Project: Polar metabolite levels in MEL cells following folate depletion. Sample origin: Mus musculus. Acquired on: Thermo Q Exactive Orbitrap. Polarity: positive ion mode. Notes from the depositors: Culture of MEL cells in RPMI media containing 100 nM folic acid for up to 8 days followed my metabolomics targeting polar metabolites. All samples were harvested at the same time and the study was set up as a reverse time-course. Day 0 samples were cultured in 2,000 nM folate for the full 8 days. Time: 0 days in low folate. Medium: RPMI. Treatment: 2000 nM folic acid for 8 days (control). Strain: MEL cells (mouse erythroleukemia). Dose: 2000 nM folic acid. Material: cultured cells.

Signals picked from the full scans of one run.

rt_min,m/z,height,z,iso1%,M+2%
7.79,275.233,5.2e4,-,-,-
7.87,364.117,2.7e5,1,16,-
7.87,124.087,2.5e5,-,-,-
7.87,431.384,2.3e5,-,-,-
7.87,244.079,2.3e5,-,-,-
7.87,235.129,2.0e5,-,-,-
7.87,217.155,1.5e5,-,-,-
7.87,369.213,1.3e5,-,-,-
7.87,277.199,1.1e5,-,-,-
7.87,435.208,9.5e4,-,-,-
7.87,316.284,7.3e4,-,-,-
7.87,129.102,6.7e4,-,-,-
7.87,680.479,6.6e4,-,-,-
7.87,131.162,6.6e4,-,-,-
7.87,159.169,5.8e4,-,-,-
7.87,103.956,5.8e4,-,-,-
7.87,300.217,5.7e4,-,-,-
7.87,328.223,5.6e4,-,-,-
7.87,116.037,5.6e4,-,-,-
7.87,302.136,5.4e4,-,-,-
7.91,194.118,4.5e5,-,-,-
7.91,422.159,3.0e5,1,17,-
7.91,436.342,2.1e5,-,-,-
7.91,404.130,1.5e5,1,21,-
7.91,144.066,1.3e5,-,-,-
7.91,261.144,9.4e4,-,-,-
7.91,247.166,7.9e4,-,-,-
7.91,274.257,7.4e4,-,-,-
7.91,149.014,6.8e4,-,-,-
7.91,359.204,6.7e4,-,-,-
7.91,180.102,6.7e4,-,-,-
7.91,352.321,6.7e4,-,-,-
7.91,294.122,5.7e4,-,-,-
7.91,154.134,5.7e4,-,-,-
7.91,147.076,5.3e4,-,-,-
7.91,186.113,5.2e4,-,-,-
7.94,224.059,2.2e5,-,-,-
7.94,138.055,1.2e5,-,-,-
7.94,146.118,9.7e4,-,-,-
7.94,158.118,8.3e4,-,-,-
